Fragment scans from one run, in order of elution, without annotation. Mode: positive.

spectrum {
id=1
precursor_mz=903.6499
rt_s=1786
m/z & Int. \\
357.286 & 100 \\
309.240 & 92 \\
679.422 & 91 \\
815.656 & 67 \\
859.607 & 67 \\
265.239 & 65 \\
353.211 & 62 \\
397.376 & 50 \\
441.266 & 40 \\
771.421 & 38 \\
}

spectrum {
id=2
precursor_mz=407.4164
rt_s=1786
m/z & Int. \\
360.404 & 100 \\
361.405 & 24 \\
}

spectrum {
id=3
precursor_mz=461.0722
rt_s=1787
m/z & Int. \\
340.389 & 100 \\
348.905 & 38 \\
452.317 & 35 \\
243.306 & 14 \\
221.227 & 10 \\
453.124 & 7 \\
363.780 & 7 \\
265.311 & 7 \\
207.759 & 6 \\
133.162 & 6 \\
}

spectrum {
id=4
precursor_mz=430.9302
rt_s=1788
m/z & Int. \\
362.903 & 100 \\
294.942 & 22 \\
227.000 & 21 \\
412.195 & 7 \\
363.914 & 6 \\
413.291 & 3 \\
383.358 & 3 \\
366.332 & 2 \\
384.280 & 2 \\
}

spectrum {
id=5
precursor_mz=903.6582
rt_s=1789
m/z & Int. \\
357.273 & 100 \\
679.570 & 79 \\
309.243 & 66 \\
397.217 & 60 \\
815.707 & 57 \\
353.338 & 57 \\
859.659 & 55 \\
265.198 & 44 \\
441.392 & 36 \\
573.383 & 31 \\
}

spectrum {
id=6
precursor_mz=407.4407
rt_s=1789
m/z & Int. \\
360.398 & 100 \\
361.397 & 24 \\
}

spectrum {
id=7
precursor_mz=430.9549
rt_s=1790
m/z & Int. \\
362.890 & 100 \\
294.998 & 23 \\
226.946 & 21 \\
412.103 & 7 \\
363.914 & 6 \\
413.227 & 4 \\
384.268 & 2 \\
383.421 & 2 \\
}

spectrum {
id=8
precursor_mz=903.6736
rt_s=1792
m/z & Int. \\
357.262 & 100 \\
313.307 & 78 \\
679.469 & 73 \\
859.608 & 66 \\
309.285 & 62 \\
815.617 & 62 \\
441.348 & 60 \\
397.412 & 56 \\
265.244 & 50 \\
353.273 & 49 \\
}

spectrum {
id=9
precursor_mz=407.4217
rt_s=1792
m/z & Int. \\
360.364 & 100 \\
361.440 & 24 \\
362.415 & 3 \\
}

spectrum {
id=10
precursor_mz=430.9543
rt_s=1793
m/z & Int. \\
362.988 & 100 \\
294.933 & 21 \\
227.052 & 18 \\
412.257 & 6 \\
364.000 & 5 \\
413.316 & 3 \\
383.241 & 3 \\
384.257 & 3 \\
}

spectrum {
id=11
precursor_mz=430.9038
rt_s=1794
m/z & Int. \\
362.970 & 100 \\
294.998 & 20 \\
227.060 & 17 \\
363.906 & 6 \\
}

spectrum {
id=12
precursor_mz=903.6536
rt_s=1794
m/z & Int. \\
357.332 & 100 \\
679.461 & 83 \\
265.218 & 65 \\
313.336 & 64 \\
309.298 & 62 \\
397.271 & 58 \\
353.291 & 50 \\
859.613 & 46 \\
529.331 & 45 \\
815.746 & 39 \\
}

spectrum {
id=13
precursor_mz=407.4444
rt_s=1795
m/z & Int. \\
360.315 & 100 \\
361.351 & 26 \\
362.352 & 4 \\
}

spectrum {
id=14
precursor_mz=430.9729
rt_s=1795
m/z & Int. \\
363.030 & 100 \\
294.910 & 22 \\
227.081 & 20 \\
363.996 & 6 \\
412.271 & 5 \\
383.274 & 3 \\
413.219 & 3 \\
411.450 & 3 \\
384.376 & 3 \\
366.392 & 3 \\
}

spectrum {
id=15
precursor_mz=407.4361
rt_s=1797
m/z & Int. \\
360.442 & 100 \\
361.445 & 23 \\
362.434 & 3 \\
}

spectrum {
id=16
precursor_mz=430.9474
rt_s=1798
m/z & Int. \\
362.917 & 100 \\
294.915 & 21 \\
227.009 & 20 \\
412.123 & 8 \\
363.935 & 6 \\
384.267 & 3 \\
413.219 & 3 \\
383.338 & 2 \\
366.398 & 2 \\
}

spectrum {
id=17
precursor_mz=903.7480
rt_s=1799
m/z & Int. \\
265.209 & 100 \\
397.474 & 81 \\
441.294 & 71 \\
815.574 & 68 \\
309.198 & 65 \\
859.718 & 64 \\
357.427 & 58 \\
679.483 & 58 \\
353.187 & 57 \\
883.449 & 39 \\
}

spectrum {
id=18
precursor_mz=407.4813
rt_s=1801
m/z & Int. \\
360.394 & 100 \\
362.415 & 3 \\
}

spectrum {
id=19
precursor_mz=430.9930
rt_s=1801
m/z & Int. \\
362.967 & 100 \\
294.932 & 22 \\
227.089 & 21 \\
363.985 & 6 \\
412.171 & 6 \\
413.276 & 4 \\
383.261 & 3 \\
384.249 & 2 \\
411.485 & 2 \\
}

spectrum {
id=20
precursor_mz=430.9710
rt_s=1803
m/z & Int. \\
362.922 & 100 \\
295.045 & 21 \\
226.968 & 20 \\
412.079 & 7 \\
364.014 & 5 \\
413.188 & 3 \\
384.359 & 3 \\
383.389 & 2 \\
366.249 & 2 \\
}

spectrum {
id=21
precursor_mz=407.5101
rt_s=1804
m/z & Int. \\
360.391 & 100 \\
361.436 & 21 \\
}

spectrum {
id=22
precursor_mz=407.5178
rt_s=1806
m/z & Int. \\
360.387 & 100 \\
}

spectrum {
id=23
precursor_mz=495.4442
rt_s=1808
m/z & Int. \\
327.262 & 100 \\
301.277 & 57 \\
133.118 & 47 \\
257.182 & 36 \\
177.107 & 34 \\
357.062 & 28 \\
221.214 & 24 \\
407.394 & 23 \\
451.423 & 15 \\
265.160 & 13 \\
}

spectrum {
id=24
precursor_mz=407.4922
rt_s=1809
m/z & Int. \\
360.402 & 100 \\
361.399 & 25 \\
}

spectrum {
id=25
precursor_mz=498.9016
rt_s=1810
m/z & Int. \\
430.965 & 100 \\
362.921 & 64 \\
227.005 & 10 \\
432.024 & 7 \\
363.986 & 4 \\
295.005 & 4 \\
481.504 & 2 \\
479.406 & 2 \\
}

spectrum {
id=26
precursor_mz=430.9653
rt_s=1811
m/z & Int. \\
362.959 & 100 \\
295.001 & 17 \\
227.014 & 16 \\
364.105 & 6 \\
}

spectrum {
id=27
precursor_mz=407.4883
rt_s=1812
m/z & Int. \\
360.446 & 100 \\
}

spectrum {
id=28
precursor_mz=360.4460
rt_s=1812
m/z & Int. \\
324.424 & 100 \\
314.500 & 56 \\
343.006 & 37 \\
}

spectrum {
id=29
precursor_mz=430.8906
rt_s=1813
m/z & Int. \\
362.981 & 100 \\
294.975 & 20 \\
227.101 & 17 \\
412.130 & 6 \\
363.954 & 5 \\
413.211 & 3 \\
384.327 & 3 \\
366.301 & 2 \\
383.329 & 2 \\
411.464 & 2 \\
}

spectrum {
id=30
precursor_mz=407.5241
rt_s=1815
m/z & Int. \\
360.382 & 100 \\
361.447 & 23 \\
}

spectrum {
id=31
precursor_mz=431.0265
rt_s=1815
m/z & Int. \\
363.005 & 100 \\
295.016 & 19 \\
226.996 & 19 \\
412.244 & 5 \\
364.015 & 5 \\
413.275 & 2 \\
383.259 & 2 \\
384.344 & 2 \\
}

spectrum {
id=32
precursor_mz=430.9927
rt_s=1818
m/z & Int. \\
362.993 & 100 \\
294.962 & 21 \\
226.956 & 18 \\
412.164 & 6 \\
363.974 & 5 \\
413.202 & 3 \\
383.203 & 2 \\
384.343 & 2 \\
}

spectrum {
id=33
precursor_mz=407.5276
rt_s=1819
m/z & Int. \\
360.366 & 100 \\
361.423 & 24 \\
}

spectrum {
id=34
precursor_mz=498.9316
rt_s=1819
m/z & Int. \\
430.913 & 100 \\
362.891 & 70 \\
226.973 & 11 \\
432.018 & 8 \\
295.062 & 4 \\
363.940 & 3 \\
370.972 & 3 \\
}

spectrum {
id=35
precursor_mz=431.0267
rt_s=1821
m/z & Int. \\
362.965 & 100 \\
295.012 & 22 \\
226.970 & 20 \\
412.227 & 5 \\
363.976 & 5 \\
413.141 & 3 \\
366.310 & 2 \\
383.373 & 2 \\
384.404 & 2 \\
}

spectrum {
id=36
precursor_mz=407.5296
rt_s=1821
m/z & Int. \\
360.393 & 100 \\
361.421 & 27 \\
}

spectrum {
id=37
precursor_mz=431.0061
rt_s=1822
m/z & Int. \\
362.953 & 100 \\
295.020 & 17 \\
226.991 & 16 \\
364.024 & 6 \\
}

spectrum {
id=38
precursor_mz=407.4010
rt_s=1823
m/z & Int. \\
360.382 & 100 \\
361.369 & 25 \\
362.423 & 3 \\
}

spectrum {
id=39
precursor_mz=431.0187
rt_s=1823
m/z & Int. \\
362.969 & 100 \\
294.947 & 21 \\
226.939 & 20 \\
412.082 & 7 \\
364.023 & 5 \\
413.193 & 4 \\
366.270 & 2 \\
384.332 & 2 \\
383.295 & 2 \\
}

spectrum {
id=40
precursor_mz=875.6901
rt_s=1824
m/z & Int. \\
679.472 & 100 \\
329.279 & 97 \\
831.655 & 74 \\
353.255 & 68 \\
265.246 & 66 \\
397.331 & 61 \\
221.091 & 54 \\
787.526 & 51 \\
441.430 & 45 \\
285.342 & 40 \\
}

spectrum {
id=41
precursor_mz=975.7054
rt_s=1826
m/z & Int. \\
385.416 & 100 \\
723.477 & 71 \\
341.314 & 70 \\
931.528 & 58 \\
353.394 & 53 \\
397.296 & 43 \\
309.330 & 41 \\
441.189 & 40 \\
887.750 & 39 \\
485.465 & 31 \\
}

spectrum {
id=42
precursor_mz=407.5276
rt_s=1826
m/z & Int. \\
361.405 & 100 \\
362.396 & 11 \\
389.123 & 5 \\
391.426 & 2 \\
}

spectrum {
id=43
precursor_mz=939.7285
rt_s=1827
m/z & Int. \\
571.462 & 100 \\
235.058 & 87 \\
641.456 & 68 \\
435.483 & 63 \\
589.394 & 50 \\
337.402 & 42 \\
407.501 & 35 \\
505.415 & 31 \\
585.518 & 22 \\
217.082 & 19 \\
}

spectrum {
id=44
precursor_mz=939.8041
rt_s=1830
m/z & Int. \\
571.518 & 100 \\
235.125 & 66 \\
641.432 & 57 \\
589.299 & 39 \\
337.312 & 36 \\
435.384 & 32 \\
585.369 & 25 \\
217.134 & 22 \\
659.316 & 20 \\
505.491 & 18 \\
}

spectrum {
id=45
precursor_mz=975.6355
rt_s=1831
m/z & Int. \\
341.360 & 100 \\
385.282 & 99 \\
723.490 & 98 \\
931.604 & 71 \\
353.306 & 64 \\
309.318 & 62 \\
529.308 & 58 \\
887.741 & 54 \\
485.358 & 46 \\
441.287 & 41 \\
}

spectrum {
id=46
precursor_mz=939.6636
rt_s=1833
m/z & Int. \\
571.381 & 100 \\
235.073 & 97 \\
589.380 & 59 \\
435.438 & 54 \\
641.589 & 44 \\
407.494 & 34 \\
505.412 & 29 \\
217.148 & 27 \\
659.485 & 18 \\
660.545 & 13 \\
}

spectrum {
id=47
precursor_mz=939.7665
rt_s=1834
m/z & Int. \\
571.519 & 100 \\
235.056 & 76 \\
435.375 & 42 \\
641.476 & 41 \\
659.477 & 37 \\
585.507 & 32 \\
589.448 & 21 \\
505.509 & 18 \\
217.183 & 16 \\
357.392 & 12 \\
}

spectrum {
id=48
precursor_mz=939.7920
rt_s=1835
m/z & Int. \\
571.496 & 100 \\
235.068 & 98 \\
435.433 & 60 \\
589.458 & 56 \\
641.510 & 51 \\
217.081 & 42 \\
659.638 & 28 \\
515.245 & 21 \\
585.624 & 16 \\
922.179 & 15 \\
}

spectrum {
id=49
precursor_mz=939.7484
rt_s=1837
m/z & Int. \\
571.526 & 100 \\
641.435 & 71 \\
235.098 & 57 \\
435.462 & 43 \\
589.391 & 39 \\
515.280 & 30 \\
217.098 & 26 \\
659.379 & 25 \\
505.749 & 18 \\
585.587 & 15 \\
}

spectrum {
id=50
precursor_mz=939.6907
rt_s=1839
m/z & Int. \\
235.037 & 100 \\
571.406 & 92 \\
641.583 & 69 \\
337.349 & 62 \\
435.374 & 47 \\
589.477 & 35 \\
659.525 & 24 \\
505.590 & 23 \\
585.432 & 22 \\
216.969 & 22 \\
}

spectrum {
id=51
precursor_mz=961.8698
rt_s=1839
m/z & Int. \\
961.881 & 100 \\
745.943 & 10 \\
257.002 & 5 \\
527.606 & 4 \\
457.374 & 3 \\
593.414 & 2 \\
746.973 & 2 \\
959.798 & 2 \\
663.608 & 2 \\
458.395 & 1 \\
}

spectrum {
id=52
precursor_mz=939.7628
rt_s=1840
m/z & Int. \\
235.033 & 100 \\
571.423 & 79 \\
641.539 & 69 \\
589.433 & 52 \\
505.477 & 50 \\
659.441 & 50 \\
435.264 & 33 \\
217.015 & 32 \\
515.357 & 30 \\
357.410 & 20 \\
}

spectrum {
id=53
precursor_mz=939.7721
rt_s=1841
m/z & Int. \\
571.559 & 100 \\
641.425 & 99 \\
235.088 & 81 \\
435.422 & 72 \\
589.429 & 50 \\
505.595 & 38 \\
217.072 & 33 \\
515.324 & 32 \\
585.373 & 32 \\
659.512 & 30 \\
}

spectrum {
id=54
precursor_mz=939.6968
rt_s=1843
m/z & Int. \\
571.433 & 100 \\
235.079 & 68 \\
435.468 & 46 \\
641.489 & 35 \\
589.394 & 33 \\
659.510 & 30 \\
505.501 & 28 \\
217.055 & 24 \\
585.435 & 23 \\
427.341 & 18 \\
}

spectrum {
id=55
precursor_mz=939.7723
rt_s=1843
m/z & Int. \\
235.104 & 100 \\
641.567 & 85 \\
571.533 & 78 \\
435.519 & 65 \\
589.418 & 43 \\
659.493 & 38 \\
217.107 & 24 \\
505.392 & 23 \\
427.366 & 20 \\
585.417 & 19 \\
}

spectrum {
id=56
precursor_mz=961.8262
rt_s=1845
m/z & Int. \\
745.981 & 100 \\
257.009 & 68 \\
527.676 & 40 \\
747.005 & 35 \\
457.328 & 20 \\
593.546 & 14 \\
528.507 & 13 \\
747.903 & 10 \\
611.468 & 9 \\
807.873 & 8 \\
}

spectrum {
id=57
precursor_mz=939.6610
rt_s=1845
m/z & Int. \\
571.502 & 100 \\
641.638 & 89 \\
235.128 & 85 \\
589.446 & 67 \\
435.416 & 43 \\
659.392 & 33 \\
515.433 & 27 \\
217.069 & 23 \\
572.409 & 17 \\
505.586 & 17 \\
}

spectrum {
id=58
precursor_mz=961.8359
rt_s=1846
m/z & Int. \\
745.864 & 100 \\
257.058 & 56 \\
527.493 & 37 \\
746.922 & 36 \\
457.464 & 32 \\
807.870 & 16 \\
593.498 & 15 \\
528.510 & 14 \\
663.543 & 13 \\
681.717 & 11 \\
}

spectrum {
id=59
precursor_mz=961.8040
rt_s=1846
m/z & Int. \\
745.943 & 100 \\
257.009 & 70 \\
746.853 & 38 \\
527.471 & 35 \\
663.586 & 20 \\
959.857 & 18 \\
807.929 & 16 \\
593.320 & 16 \\
457.469 & 15 \\
528.514 & 10 \\
}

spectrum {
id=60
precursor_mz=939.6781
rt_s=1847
m/z & Int. \\
571.416 & 100 \\
641.589 & 61 \\
235.154 & 57 \\
589.429 & 54 \\
435.437 & 52 \\
659.368 & 22 \\
505.498 & 22 \\
216.957 & 18 \\
921.705 & 14 \\
389.725 & 14 \\
}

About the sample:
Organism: Natrarchaeobius chitinivorans
Acquired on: LTQ XL
Material: archaeal biomass lipid extract
Setting: hypersaline lake isolate
Dataset: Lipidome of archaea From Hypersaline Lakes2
